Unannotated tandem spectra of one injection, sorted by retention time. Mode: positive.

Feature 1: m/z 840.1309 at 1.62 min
644.0131 | 100%; 645.0133 | 43%; 622.0283 | 23%; 217.0963 | 17%; 409.7818 | 9%; 488.8400 | 9%; 435.0727 | 8%; 518.8176 | 8%; 478.9644 | 8%; 713.9535 | 8%

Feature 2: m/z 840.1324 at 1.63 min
644.0095 | 100%; 622.0247 | 20%; 645.0278 | 17%; 219.0755 | 14%; 216.0599 | 11%; 646.0236 | 9%; 248.9577 | 9%; 705.9798 | 8%; 616.6444 | 8%; 751.1729 | 8%

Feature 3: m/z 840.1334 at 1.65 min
644.0077 | 100%; 622.0275 | 26%; 422.6548 | 13%; 700.9232 | 12%; 646.7089 | 10%; 710.9836 | 10%; 675.2468 | 10%; 380.7708 | 9%; 281.1411 | 9%; 309.0409 | 8%

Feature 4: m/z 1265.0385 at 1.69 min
644.0143 | 100%; 472.3127 | 17%; 645.0337 | 15%; 646.0367 | 14%; 156.9922 | 13%; 391.1644 | 13%; 1047.5261 | 13%; 625.9965 | 9%; 1189.5354 | 9%; 549.3799 | 9%

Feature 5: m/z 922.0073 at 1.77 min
922.0067 | 100%; 266.0931 | 15%; 263.1675 | 14%; 285.0777 | 12%; 132.9917 | 11%; 570.9880 | 10%; 695.9717 | 10%; 733.7947 | 9%; 742.8774 | 9%; 273.8931 | 8%

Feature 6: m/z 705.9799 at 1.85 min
602.0325 | 100%; 705.9805 | 58%; 644.0023 | 54%; 685.9845 | 32%; 617.9648 | 15%; 464.8173 | 15%; 593.9733 | 15%; 645.0156 | 15%; 307.0160 | 13%; 444.7841 | 13%

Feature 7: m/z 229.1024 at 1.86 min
181.0984 | 100%; 125.0712 | 64%; 153.1040 | 40%; 143.0725 | 19%; 158.1008 | 19%; 153.0693 | 15%; 118.0683 | 13%; 126.0723 | 13%; 144.0753 | 13%; 188.0825 | 12%

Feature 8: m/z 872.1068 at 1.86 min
644.0090 | 100%; 251.0836 | 48%; 645.0187 | 17%; 527.0568 | 15%; 536.5343 | 15%; 601.8807 | 14%; 347.9085 | 14%; 250.1543 | 11%; 253.9210 | 11%; 221.0521 | 10%

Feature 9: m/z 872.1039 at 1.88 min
644.0060 | 100%; 251.0837 | 25%; 645.0072 | 22%; 645.0732 | 19%; 487.5270 | 18%; 602.0204 | 17%; 160.0318 | 15%; 622.0173 | 13%; 253.0937 | 12%; 253.1783 | 12%

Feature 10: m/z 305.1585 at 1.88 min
305.1562 | 100%; 148.9454 | 12%; 270.8540 | 12%; 164.8977 | 9%

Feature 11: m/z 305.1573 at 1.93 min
305.1613 | 100%; 232.1020 | 19%; 137.0631 | 18%; 176.8877 | 11%; 205.0244 | 11%; 258.8907 | 10%; 277.1530 | 8%; 234.7509 | 6%

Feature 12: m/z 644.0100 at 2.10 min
644.0093 | 100%; 602.0222 | 51%; 393.9717 | 15%; 637.9765 | 13%; 542.0136 | 12%; 102.9606 | 12%; 640.0001 | 12%; 639.9478 | 12%; 309.9875 | 11%; 308.9008 | 11%

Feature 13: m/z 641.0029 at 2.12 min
602.0181 | 100%; 640.9995 | 64%; 310.9870 | 32%; 604.0461 | 28%; 603.0436 | 24%; 278.1126 | 20%; 582.0135 | 20%; 188.1046 | 19%; 437.9770 | 19%; 462.8372 | 19%

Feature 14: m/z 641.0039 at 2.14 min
602.0276 | 100%; 603.0324 | 24%; 540.0151 | 20%; 449.9218 | 16%; 641.0013 | 15%; 452.0968 | 13%; 125.9907 | 13%; 619.9490 | 12%; 581.1711 | 11%; 455.9890 | 11%

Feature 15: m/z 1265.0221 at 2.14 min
644.0067 | 100%; 884.3281 | 13%; 856.8302 | 12%; 607.5052 | 8%; 645.0342 | 8%; 928.9828 | 7%; 646.0059 | 6%; 643.9086 | 6%; 1165.0587 | 5%; 468.7119 | 4%

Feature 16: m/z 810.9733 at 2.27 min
188.0950 | 100%; 608.2351 | 42%; 170.0821 | 37%; 421.1471 | 29%; 138.0555 | 19%; 168.0682 | 18%; 218.0715 | 16%; 204.0872 | 14%; 405.1488 | 14%; 609.2359 | 14%

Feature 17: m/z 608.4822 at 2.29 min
188.0936 | 100%; 170.0821 | 100%; 138.0560 | 82%; 218.0672 | 36%; 421.1464 | 29%; 405.1463 | 26%; 168.0697 | 26%; 200.0559 | 18%; 406.1643 | 15%; 189.0939 | 15%

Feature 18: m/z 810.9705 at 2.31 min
188.0933 | 100%; 608.2347 | 48%; 170.0819 | 44%; 421.1459 | 33%; 204.0882 | 22%; 218.0674 | 18%; 168.0654 | 18%; 405.1515 | 17%; 138.0544 | 14%; 128.0717 | 13%

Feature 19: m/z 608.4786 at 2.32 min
188.0943 | 100%; 170.0830 | 89%; 138.0565 | 61%; 218.0658 | 40%; 128.0703 | 24%; 168.0694 | 20%; 126.0549 | 19%; 204.0893 | 18%; 387.1383 | 14%; 189.0968 | 13%

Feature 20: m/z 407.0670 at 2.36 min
215.0265 | 100%; 217.0274 | 24%; 216.0275 | 12%; 321.0381 | 8%; 261.8406 | 8%; 227.0459 | 8%; 154.0831 | 7%; 212.0201 | 6%; 362.9844 | 6%; 235.1178 | 6%

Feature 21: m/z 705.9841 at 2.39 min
705.9791 | 100%; 602.0287 | 47%; 644.0162 | 24%; 664.3956 | 17%; 264.7964 | 16%; 494.2383 | 15%; 601.1787 | 13%; 645.0103 | 12%; 685.9847 | 12%; 341.1252 | 12%

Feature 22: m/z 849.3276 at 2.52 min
188.0940 | 100%; 608.2297 | 42%; 405.1443 | 35%; 421.1404 | 29%; 333.1371 | 29%; 170.0802 | 24%; 204.0775 | 21%; 391.1865 | 14%; 315.1168 | 12%; 536.2141 | 12%

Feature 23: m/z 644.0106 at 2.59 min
602.0249 | 100%; 644.0112 | 67%; 241.1041 | 23%; 113.0718 | 18%; 561.0926 | 17%; 286.1807 | 16%; 246.1135 | 16%; 638.0112 | 16%; 311.9518 | 15%; 639.9812 | 15%

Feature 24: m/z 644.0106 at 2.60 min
602.0244 | 100%; 644.0060 | 49%; 603.0235 | 44%; 562.0231 | 20%; 563.0422 | 18%; 145.0153 | 17%; 582.0358 | 16%; 635.9786 | 15%; 456.0092 | 14%; 292.0084 | 14%

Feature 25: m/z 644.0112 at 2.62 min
644.0168 | 100%; 602.0234 | 82%; 213.1233 | 18%; 277.0862 | 17%; 518.0120 | 16%; 205.0654 | 16%; 563.0062 | 16%; 354.1794 | 15%; 618.1140 | 14%; 510.5810 | 14%

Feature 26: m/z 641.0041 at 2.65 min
602.0175 | 100%; 603.0120 | 16%; 488.2474 | 16%; 465.2208 | 13%; 424.0105 | 13%; 421.2101 | 12%; 126.0514 | 11%; 394.0682 | 11%; 417.6922 | 10%; 494.1334 | 10%

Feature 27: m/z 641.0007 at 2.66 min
602.0255 | 100%; 603.0355 | 18%; 582.0115 | 13%; 309.9911 | 13%; 307.9513 | 12%; 538.0166 | 12%; 291.0409 | 11%; 541.0184 | 11%; 146.0897 | 10%; 265.1149 | 10%

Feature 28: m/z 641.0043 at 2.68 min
602.0243 | 100%; 641.0038 | 32%; 394.6556 | 13%; 546.2943 | 13%; 140.0689 | 13%; 603.0393 | 13%; 624.7971 | 13%; 629.3184 | 13%; 292.0149 | 12%; 421.1502 | 12%

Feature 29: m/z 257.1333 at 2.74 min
257.1367 | 100%; 175.0568 | 81%; 133.0324 | 15%; 211.0358 | 9%; 193.0899 | 8%; 246.0557 | 8%; 176.0559 | 8%; 166.0529 | 8%; 164.0814 | 8%; 175.0910 | 6%

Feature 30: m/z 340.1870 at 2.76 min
181.0988 | 100%; 209.0912 | 63%; 182.1010 | 42%; 229.1583 | 22%; 129.1074 | 16%; 165.1397 | 14%; 251.0961 | 11%; 98.1020 | 11%; 106.0349 | 10%; 229.1151 | 10%

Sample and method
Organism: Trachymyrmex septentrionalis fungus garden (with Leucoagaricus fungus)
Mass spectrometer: maXis
Run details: method: UPLC C18 reversed phase, maXis Q-TOF, ESI positive; extract: dichloromethane-methanol 2:1; health: healthy; latitude and longitude as deposited: 34.58 N, 78.45 W; material: fungus garden; setting: North Carolina (colony collection site)
Data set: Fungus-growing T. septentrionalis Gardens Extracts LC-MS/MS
